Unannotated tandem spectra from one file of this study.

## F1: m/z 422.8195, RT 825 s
204.906[100]
422.820[68]
